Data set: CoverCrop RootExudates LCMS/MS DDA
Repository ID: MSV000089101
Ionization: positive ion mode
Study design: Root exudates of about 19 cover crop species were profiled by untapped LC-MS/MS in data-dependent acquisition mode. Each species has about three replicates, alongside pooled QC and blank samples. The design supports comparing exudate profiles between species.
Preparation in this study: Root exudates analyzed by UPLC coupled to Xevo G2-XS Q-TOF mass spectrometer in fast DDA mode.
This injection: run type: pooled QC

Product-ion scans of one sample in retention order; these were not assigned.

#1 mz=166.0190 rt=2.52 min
Big peaks (> 30 %) at m/z 84.959.
Mid-size peaks (5–30 %) at m/z 65.041 77.037 79.055 84.967 102.039 120.044 121.023 121.034 124.088 131.024 148.038 149.022 152.062.

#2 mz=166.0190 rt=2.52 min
Big peaks (> 30 %) at m/z 84.962 121.026 149.023.
Mid-size peaks (5–30 %) at m/z 65.039 65.045 77.041 81.072 91.058 108.077 120.089 121.036 122.034 147.076 148.039.

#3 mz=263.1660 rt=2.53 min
Big peaks (> 30 %) at m/z 98.097 130.086 156.140 174.150.
Mid-size peaks (5–30 %) at m/z 72.045 96.080 96.085 114.090 116.109 121.098 138.131 138.140 157.142 164.030.

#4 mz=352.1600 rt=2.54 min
Big peaks (> 30 %) at m/z 280.164 292.162.
Mid-size peaks (5–30 %) at m/z 114.063 120.012 120.077 121.086 164.067 176.090 231.014 263.143 280.185 281.160 293.175 335.169.

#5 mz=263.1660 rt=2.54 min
Big peaks (> 30 %) at m/z 98.097 130.086 156.139 174.149.
Mid-size peaks (5–30 %) at m/z 70.066 72.044 96.083 99.102 112.113 114.093 116.108 138.128 175.149.
Small peaks (≤ 5 %) at m/z 131.090.

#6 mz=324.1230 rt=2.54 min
Big peaks (> 30 %) at m/z 149.023 179.081.
Mid-size peaks (5–30 %) at m/z 121.069 135.090 140.075 144.050 148.042 167.080 167.090 180.061 192.087 219.094 307.109 307.134.

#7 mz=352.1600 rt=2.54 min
Big peaks (> 30 %) at m/z 280.164 292.168.
Mid-size peaks (5–30 %) at m/z 70.071 120.079 122.073 130.050 135.085 164.119 194.115 194.133 196.066 273.130 281.154 289.113.

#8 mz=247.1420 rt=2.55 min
Big peaks (> 30 %) at m/z 229.159 229.167.
Mid-size peaks (5–30 %) at m/z 73.052 74.061 82.079 93.032 99.052 118.066 129.076 144.086 146.088 147.085 160.105 205.103.

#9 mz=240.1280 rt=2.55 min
Big peaks (> 30 %) at m/z 96.082 108.081 124.113 137.087.
Mid-size peaks (5–30 %) at m/z 81.069 95.050 114.094 121.094 136.075 136.113 162.127 165.097 169.085 182.117.

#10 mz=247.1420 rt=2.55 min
Big peaks (> 30 %) at m/z 229.163.
Mid-size peaks (5–30 %) at m/z 74.060 98.060 99.042 99.047 100.046 130.068 131.074 144.010 146.086 147.085 160.115 174.060 211.152.

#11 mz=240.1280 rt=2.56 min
Big peaks (> 30 %) at m/z 96.083 124.114 137.090.
Mid-size peaks (5–30 %) at m/z 96.078 98.051 119.087 122.098 124.109 137.082 151.082 165.087 165.094 177.115 180.099.

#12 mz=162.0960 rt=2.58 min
Big peaks (> 30 %) at m/z 80.049 116.049 116.056 120.074 144.042 148.065.
Mid-size peaks (5–30 %) at m/z 119.068 119.079 120.064 120.087 130.070 145.053 146.100 147.070.

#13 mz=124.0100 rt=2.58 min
Big peaks (> 30 %) at m/z 78.034 80.048 80.052.
Mid-size peaks (5–30 %) at m/z 52.019 79.039 81.041 82.056 95.047 95.057 95.062 96.044 96.048 106.067 109.084.

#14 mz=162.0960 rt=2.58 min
Big peaks (> 30 %) at m/z 80.052 119.064 144.046 148.067.
Mid-size peaks (5–30 %) at m/z 78.046 85.003 105.072 116.048 116.058 120.047 120.068 132.090 146.095 148.058.

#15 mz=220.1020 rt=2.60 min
Big peaks (> 30 %) at m/z 138.056 160.114.
Mid-size peaks (5–30 %) at m/z 72.048 93.061 120.046 145.057 145.092 146.097 159.111 161.067 174.129 178.051 184.123.
Small peaks (≤ 5 %) at m/z 139.092.

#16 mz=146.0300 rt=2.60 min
Big peaks (> 30 %) at m/z 77.038 77.043 91.055 104.050 117.056 118.061 131.073.
Mid-size peaks (5–30 %) at m/z 62.983 101.038 118.068 128.051 130.065 130.076 144.083.

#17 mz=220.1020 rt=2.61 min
Big peaks (> 30 %) at m/z 138.056 160.112.
Mid-size peaks (5–30 %) at m/z 72.043 92.056 93.060 120.042 121.090 139.062 146.096 146.109 151.023 161.070 174.129 174.135.

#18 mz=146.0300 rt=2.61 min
Big peaks (> 30 %) at m/z 77.041 91.054 104.047 104.053 118.066 128.051.
Mid-size peaks (5–30 %) at m/z 77.035 78.040 91.061 101.042 117.055 117.060 130.065 131.071.

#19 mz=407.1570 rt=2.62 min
Big peaks (> 30 %) at m/z 142.066 142.080 144.079 160.073 160.084.
Mid-size peaks (5–30 %) at m/z 72.043 114.121 115.056 228.157 244.156 285.198 304.117 308.156 320.151.

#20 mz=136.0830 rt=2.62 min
Big peaks (> 30 %) at m/z 120.081 121.089.
Mid-size peaks (5–30 %) at m/z 106.066 108.090.
Small peaks (≤ 5 %) at m/z 77.042 78.038 81.037 91.050 91.056 107.066 108.084 122.083 122.090.

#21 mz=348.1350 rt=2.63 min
Big peaks (> 30 %) at m/z 126.055 330.153.
Mid-size peaks (5–30 %) at m/z 97.069 98.061 126.068 127.046 156.137 174.087 214.064 214.094 244.157 303.147 312.150 330.163.

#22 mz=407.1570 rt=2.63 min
Big peaks (> 30 %) at m/z 142.069 160.076.
Mid-size peaks (5–30 %) at m/z 142.060 143.083 173.104 174.151 216.152 228.172 231.128 244.153 267.168 284.188 347.201 407.160.

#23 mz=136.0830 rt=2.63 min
Big peaks (> 30 %) at m/z 120.082 121.088.
Mid-size peaks (5–30 %) at m/z 91.053 93.058 106.065 122.087 122.095.
Small peaks (≤ 5 %) at m/z 77.040 94.043 95.092 106.071 107.050 107.071 119.033.

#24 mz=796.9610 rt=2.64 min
Big peaks (> 30 %) at m/z 138.051 170.083 188.093 405.149 608.226.
Mid-size peaks (5–30 %) at m/z 128.079 138.061 218.067 421.146 422.134 423.159 566.217 609.233 609.254.

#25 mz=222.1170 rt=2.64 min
Big peaks (> 30 %) at m/z 121.089 160.114 162.127 163.132.
Mid-size peaks (5–30 %) at m/z 92.064 123.050 131.074 146.100 162.137 164.105 164.112 204.136 205.135 222.119.

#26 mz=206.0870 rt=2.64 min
Big peaks (> 30 %) at m/z 124.041.
Mid-size peaks (5–30 %) at m/z 96.046 105.071 117.073 132.082 145.057 146.102 147.100 148.080 160.097 160.111 162.100 163.104 189.050.

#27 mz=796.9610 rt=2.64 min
Big peaks (> 30 %) at m/z 170.083 188.095 608.242.
Mid-size peaks (5–30 %) at m/z 128.073 138.056 168.065 204.094 218.066 405.154 421.147 548.229 587.222 608.215 609.227.

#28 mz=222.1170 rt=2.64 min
Big peaks (> 30 %) at m/z 162.129.
Mid-size peaks (5–30 %) at m/z 91.056 95.089 96.081 120.083 121.089 132.081 146.097 160.113 162.090 163.139 164.102 164.109 164.115.

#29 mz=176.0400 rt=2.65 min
Big peaks (> 30 %) at m/z 103.056 130.064 158.061.
Mid-size peaks (5–30 %) at m/z 77.039 78.045 104.047 105.032 130.031 131.070 133.090 158.055 161.083.
Small peaks (≤ 5 %) at m/z 128.053 134.084.

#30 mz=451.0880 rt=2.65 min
Big peaks (> 30 %) at m/z 245.034.
Mid-size peaks (5–30 %) at m/z 115.007 186.992 201.041 246.036 375.063 419.094.
Small peaks (≤ 5 %) at m/z 144.988 270.111 319.916 387.062 391.175 419.069 423.693.

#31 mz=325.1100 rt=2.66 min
Big peaks (> 30 %) at m/z 307.131.
Mid-size peaks (5–30 %) at m/z 261.122 308.131.
Small peaks (≤ 5 %) at m/z 72.085 134.065 152.077 192.152 202.055 230.062 279.133 307.821 308.147.

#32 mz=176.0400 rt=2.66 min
Big peaks (> 30 %) at m/z 130.066 158.062.
Mid-size peaks (5–30 %) at m/z 77.039 89.038 103.054 103.062 104.053 116.976 128.049 131.047 132.081 133.086 133.094 158.050.

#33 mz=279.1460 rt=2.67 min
Big peaks (> 30 %) at m/z 201.048.
Mid-size peaks (5–30 %) at m/z 72.046 130.086 146.063 202.050.
Small peaks (≤ 5 %) at m/z 72.041 72.050 173.056.

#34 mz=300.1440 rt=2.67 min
Big peaks (> 30 %) at m/z 112.084 121.105 130.076 137.092 141.108 147.085 172.133 179.109 203.038 206.117 208.099 222.153 229.179 247.158.

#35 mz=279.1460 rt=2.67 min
Big peaks (> 30 %) at m/z 201.047.
Mid-size peaks (5–30 %) at m/z 72.042 72.048 130.086 146.065 173.056 202.051.
Small peaks (≤ 5 %) at m/z 120.078 134.099 147.084 220.130.

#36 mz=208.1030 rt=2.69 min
Big peaks (> 30 %) at m/z 84.961 127.057.
Mid-size peaks (5–30 %) at m/z 70.070 83.067 120.081 121.090 135.104 138.089 148.109 149.068 155.072 173.031 175.099 190.130.

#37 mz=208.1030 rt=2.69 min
Big peaks (> 30 %) at m/z 84.960 190.126.
Mid-size peaks (5–30 %) at m/z 84.966 127.061 134.093 135.100 136.078 136.086 137.084 144.085 148.115 162.129 166.097 178.089.

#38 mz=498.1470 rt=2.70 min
Big peaks (> 30 %) at m/z 323.123 369.128.
Mid-size peaks (5–30 %) at m/z 140.070 171.078 201.084 292.089 297.075 298.094 325.117 330.135 351.105 351.121 352.110 498.141.

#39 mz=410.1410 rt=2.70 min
Big peaks (> 30 %) at m/z 120.081 160.067 168.983 177.100 200.062 201.057 272.170.
Mid-size peaks (5–30 %) at m/z 91.061 115.009 157.092 160.076 178.123 218.029 362.026.

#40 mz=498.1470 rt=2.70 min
Big peaks (> 30 %) at m/z 323.122 369.128.
Mid-size peaks (5–30 %) at m/z 298.093 351.110 351.130 370.125 370.139.
Small peaks (≤ 5 %) at m/z 99.022 160.077 173.096 209.085 209.110 336.123 452.152.

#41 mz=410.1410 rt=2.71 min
Big peaks (> 30 %) at m/z 115.008 120.089 134.061 139.055 165.058 169.034 177.103 200.056 201.122 214.074 217.106 234.157 261.100 282.183.

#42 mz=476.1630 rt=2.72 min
Big peaks (> 30 %) at m/z 138.056 301.138.
Mid-size peaks (5–30 %) at m/z 116.071 130.046 130.053 144.065 144.072 148.057 148.066 168.066 186.077 217.144 301.149 329.133.

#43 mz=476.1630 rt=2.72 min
Big peaks (> 30 %) at m/z 138.054 148.059 148.067 168.062 168.069 301.144.
Mid-size peaks (5–30 %) at m/z 116.064 130.050 144.063 144.071 186.074 186.083 301.131 301.160.

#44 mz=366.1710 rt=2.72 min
Big peaks (> 30 %) at m/z 70.064 86.102 148.073 153.102 184.102 220.070 230.043 237.104 281.154 307.168 308.162 337.180 343.014 348.193.

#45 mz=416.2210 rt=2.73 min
Big peaks (> 30 %) at m/z 86.098 133.061 143.117 171.113 229.120.
Mid-size peaks (5–30 %) at m/z 72.082 86.103 113.063 143.124 175.119 229.130 230.123 246.140 342.126.

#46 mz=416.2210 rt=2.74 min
Big peaks (> 30 %) at m/z 86.098 133.060 143.116 171.111 229.119.
Mid-size peaks (5–30 %) at m/z 114.098 116.113 119.051 133.054 133.068 187.126 211.031 246.141 416.224.

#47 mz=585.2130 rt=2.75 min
Big peaks (> 30 %) at m/z 221.088 221.098 243.114.
Mid-size peaks (5–30 %) at m/z 58.067 120.079 120.086 193.069 269.100 308.118 327.119 344.119 344.146 345.133 537.237.

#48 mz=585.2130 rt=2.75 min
Big peaks (> 30 %) at m/z 221.091 243.113 269.097.
Mid-size peaks (5–30 %) at m/z 120.087 124.044 243.123 325.099 325.110 326.107 327.098 344.121 345.155 412.193 510.200.

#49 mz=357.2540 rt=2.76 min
Big peaks (> 30 %) at m/z 100.113 114.092 209.167 213.202.
Mid-size peaks (5–30 %) at m/z 116.070 182.042 196.172 213.193 227.173 230.218 230.233 322.248 339.267 340.263.

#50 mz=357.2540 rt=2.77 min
Big peaks (> 30 %) at m/z 100.113 114.089 114.096 209.165 213.196 322.248 340.259.
Mid-size peaks (5–30 %) at m/z 131.120 196.171 224.130 227.168 227.182 230.226 341.259.

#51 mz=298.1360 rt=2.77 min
Big peaks (> 30 %) at m/z 123.082 165.096 182.116.
Mid-size peaks (5–30 %) at m/z 112.113 138.059 147.088 154.080 154.088 154.122 155.088 192.108 194.116 255.150 280.038.

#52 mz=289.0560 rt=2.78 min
Big peaks (> 30 %) at m/z 231.086.
Mid-size peaks (5–30 %) at m/z 72.084 112.120 120.086 126.003 145.019 145.079 159.095 172.056 172.066 174.062 186.104 191.119 258.127.

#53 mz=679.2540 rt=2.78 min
Big peaks (> 30 %) at m/z 204.084 204.095 329.135.
Mid-size peaks (5–30 %) at m/z 126.054 138.055 148.062 168.064 186.076 205.091 291.119 301.144 330.132 330.150 476.192.

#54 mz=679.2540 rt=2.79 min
Big peaks (> 30 %) at m/z 138.057 204.086 291.120 329.137.
Mid-size peaks (5–30 %) at m/z 148.059 168.066 168.076 186.075 186.086 301.136 330.141 476.184 496.190.
Small peaks (≤ 5 %) at m/z 679.262.

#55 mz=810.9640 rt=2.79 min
Big peaks (> 30 %) at m/z 170.082 188.093 421.150 608.232.
Mid-size peaks (5–30 %) at m/z 128.073 138.055 168.064 189.097 218.068 405.152 422.144 423.156 609.233 610.234.

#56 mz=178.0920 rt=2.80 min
Big peaks (> 30 %) at m/z 96.046.
Mid-size peaks (5–30 %) at m/z 77.045 91.059 104.054 106.068 115.056 117.067 120.087 121.072 132.043 134.103 148.078 149.069 163.066.

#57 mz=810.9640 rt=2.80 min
Big peaks (> 30 %) at m/z 170.083 188.093 608.229.
Mid-size peaks (5–30 %) at m/z 126.056 128.071 138.058 168.064 189.095 204.088 218.064 405.156 421.143 423.168 609.235.

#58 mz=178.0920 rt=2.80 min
Big peaks (> 30 %) at m/z 96.046.
Mid-size peaks (5–30 %) at m/z 68.048 92.053 96.967 108.080 117.057 120.080 132.043 136.040 136.078 148.074 148.084 162.047 163.104.

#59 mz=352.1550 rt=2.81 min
Big peaks (> 30 %) at m/z 100.112 120.081 121.066 129.070 145.037 148.122 176.116 220.128 263.134 266.192 278.159 281.144 281.160 335.158.

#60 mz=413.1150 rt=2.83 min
Big peaks (> 30 %) at m/z 136.062 162.041.
Mid-size peaks (5–30 %) at m/z 120.064 281.092 281.106 282.106.
Small peaks (≤ 5 %) at m/z 74.061 102.056 114.094 122.100 137.058 167.026 244.086 296.151.

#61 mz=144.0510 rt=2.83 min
Big peaks (> 30 %) at m/z 77.039 115.049 115.054 115.062 116.057 117.054 118.061 127.051 127.057 128.050 128.061.
Mid-size peaks (5–30 %) at m/z 91.054 91.059 116.047.

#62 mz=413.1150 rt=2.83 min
Big peaks (> 30 %) at m/z 136.064 162.041.
Mid-size peaks (5–30 %) at m/z 74.059 112.094 116.069 120.069 162.050 163.044 174.147 184.071 239.110 281.092 310.132 344.188.

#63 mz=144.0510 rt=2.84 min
Big peaks (> 30 %) at m/z 77.038 115.057 117.069 127.053.
Mid-size peaks (5–30 %) at m/z 91.051 102.052 103.052 104.068 116.061 116.069 118.065 128.050 129.062 130.065.

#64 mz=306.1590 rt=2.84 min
Big peaks (> 30 %) at m/z 99.044 157.083 157.095.
Mid-size peaks (5–30 %) at m/z 107.089 144.018 148.045 174.057 177.066 177.072 187.056 203.960 206.064 228.166 232.142.

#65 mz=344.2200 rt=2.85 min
Big peaks (> 30 %) at m/z 100.081 100.111 100.118 114.091 117.139 152.076 213.198 214.145 230.225.
Mid-size peaks (5–30 %) at m/z 118.074 152.067 174.149 231.181 308.240.

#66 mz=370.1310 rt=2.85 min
Big peaks (> 30 %) at m/z 114.093 170.046 237.120 237.131 283.130 352.148.
Mid-size peaks (5–30 %) at m/z 114.085 114.101 152.035 224.127 227.175 238.122 265.124 283.150.

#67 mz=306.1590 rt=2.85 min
Big peaks (> 30 %) at m/z 99.044 157.083 157.092.
Mid-size peaks (5–30 %) at m/z 81.068 120.047 127.073 147.079 158.058 186.059 191.127 200.125 249.123 260.126 260.164.

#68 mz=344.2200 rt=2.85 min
Big peaks (> 30 %) at m/z 100.076 100.110 114.090 118.065 152.067 152.077 213.166 213.197 214.143 214.162 227.185 230.226.
Mid-size peaks (5–30 %) at m/z 114.099 231.179.

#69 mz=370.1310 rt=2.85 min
Big peaks (> 30 %) at m/z 114.091 114.096 155.078 170.046 227.172 237.123 283.122 283.129.
Mid-size peaks (5–30 %) at m/z 130.093 224.107 227.179 238.121 265.112 352.152.

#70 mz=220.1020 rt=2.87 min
Big peaks (> 30 %) at m/z 160.112.
Mid-size peaks (5–30 %) at m/z 145.089 146.095 161.116.
Small peaks (≤ 5 %) at m/z 138.053 145.097.

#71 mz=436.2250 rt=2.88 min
Big peaks (> 30 %) at m/z 280.163 292.163.
Mid-size peaks (5–30 %) at m/z 253.123 280.187 293.160 293.173.
Small peaks (≤ 5 %) at m/z 120.081 154.016 162.116 167.149 189.170 208.165 261.147 432.698.

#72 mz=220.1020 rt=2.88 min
Big peaks (> 30 %) at m/z 160.112.
Mid-size peaks (5–30 %) at m/z 138.056 145.088 146.097 161.117.

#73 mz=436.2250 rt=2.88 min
Big peaks (> 30 %) at m/z 280.165 292.167.
Mid-size peaks (5–30 %) at m/z 95.088 167.078 173.137 208.105 230.049 244.180 266.084 278.169 308.092 344.146 377.116 394.211.

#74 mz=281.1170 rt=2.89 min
Big peaks (> 30 %) at m/z 153.100.
Mid-size peaks (5–30 %) at m/z 72.047 85.071 94.066 124.077 135.103 146.068 150.100 154.099 161.136 162.087 195.087 221.170 264.166.

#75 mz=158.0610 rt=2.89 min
Big peaks (> 30 %) at m/z 115.052 143.074.
Mid-size peaks (5–30 %) at m/z 65.040 80.050 91.056 115.062 116.060 128.058 129.064 130.068 131.082 142.059 142.067 144.078.

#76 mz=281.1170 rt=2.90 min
Big peaks (> 30 %) at m/z 134.097 153.106.
Mid-size peaks (5–30 %) at m/z 91.053 117.064 135.100 145.081 146.065 146.102 148.057 150.129 153.097 203.060 206.124 235.164.

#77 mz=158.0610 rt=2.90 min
Big peaks (> 30 %) at m/z 143.073.
Mid-size peaks (5–30 %) at m/z 91.055 103.055 115.052 115.058 115.063 117.059 118.067 130.068 142.067 144.080 156.077.
Small peaks (≤ 5 %) at m/z 128.053 128.061.

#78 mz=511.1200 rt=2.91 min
Big peaks (> 30 %) at m/z 317.080 317.095.
Mid-size peaks (5–30 %) at m/z 155.088 177.085 217.045 268.102 278.101 317.186 318.082 371.307 379.096 426.684 462.194 467.261.

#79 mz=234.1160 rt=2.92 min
Big peaks (> 30 %) at m/z 152.071.
Mid-size peaks (5–30 %) at m/z 91.055 93.055 106.064 109.065 116.059 120.078 134.052 153.069 153.079 159.082 162.091 174.095 219.073.

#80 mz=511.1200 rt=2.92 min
Big peaks (> 30 %) at m/z 317.083.
Mid-size peaks (5–30 %) at m/z 110.071 144.084 185.043 217.050 223.151 245.075 251.115 286.117 317.111 318.087 379.108 408.490 494.308.

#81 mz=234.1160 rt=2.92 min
Big peaks (> 30 %) at m/z 152.067 152.077.
Mid-size peaks (5–30 %) at m/z 93.056 106.059 107.050 115.054 120.077 122.074 134.095 135.101 139.082 148.081 176.147 188.104.

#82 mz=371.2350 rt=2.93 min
Big peaks (> 30 %) at m/z 114.091 227.175.
Mid-size peaks (5–30 %) at m/z 131.119 150.081 209.171 210.150 224.130 227.187 244.201.
Small peaks (≤ 5 %) at m/z 115.097 131.084 131.126 154.994 208.092.

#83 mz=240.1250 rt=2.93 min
Big peaks (> 30 %) at m/z 125.117 136.110 152.147.
Mid-size peaks (5–30 %) at m/z 84.083 94.066 105.069 110.093 122.068 134.095 137.080 152.067 164.108 182.156 194.151.

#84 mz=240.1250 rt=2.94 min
Big peaks (> 30 %) at m/z 152.143 194.157.
Mid-size peaks (5–30 %) at m/z 97.066 112.076 112.085 120.088 123.080 126.047 135.117 136.108 149.057 152.154 177.100 195.064.

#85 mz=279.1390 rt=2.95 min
Big peaks (> 30 %) at m/z 120.081 134.097 146.096 201.048 233.166.
Mid-size peaks (5–30 %) at m/z 60.081 118.064 121.086 129.070 146.063 147.100 174.091 192.102.
Small peaks (≤ 5 %) at m/z 144.081.

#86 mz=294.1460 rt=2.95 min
Big peaks (> 30 %) at m/z 83.052 86.102 91.055 120.078 120.084 136.075 137.081 150.077 150.093 193.112 215.040 218.112 248.124 276.177.

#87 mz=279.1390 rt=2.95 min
Big peaks (> 30 %) at m/z 120.080 134.097 146.096 201.047 233.164.
Mid-size peaks (5–30 %) at m/z 60.080 118.065 129.070 131.086 146.062 147.099 174.092 179.095 192.102.

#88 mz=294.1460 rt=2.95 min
Big peaks (> 30 %) at m/z 86.098 109.070 120.080 136.084 137.086 207.116 248.143.
Mid-size peaks (5–30 %) at m/z 146.057 153.026 171.086 188.114 221.139 233.189 237.139.

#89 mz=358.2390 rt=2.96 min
Big peaks (> 30 %) at m/z 100.113 114.090 114.097 209.166 213.197 227.179 228.158 245.184 340.260 341.251.
Mid-size peaks (5–30 %) at m/z 96.081 196.172 323.246 341.240.

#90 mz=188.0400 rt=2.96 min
Big peaks (> 30 %) at m/z 115.055.
Mid-size peaks (5–30 %) at m/z 104.053 105.048 116.050 116.061 118.069 140.049 142.066 142.072 170.052 170.068 173.119.
Small peaks (≤ 5 %) at m/z 91.055 117.058.

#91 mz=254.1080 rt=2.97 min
Big peaks (> 30 %) at m/z 152.072 153.079.
Mid-size peaks (5–30 %) at m/z 85.030 95.085 107.082 108.085 109.072 124.070 137.083 148.075 190.116 192.135 218.116 236.124.
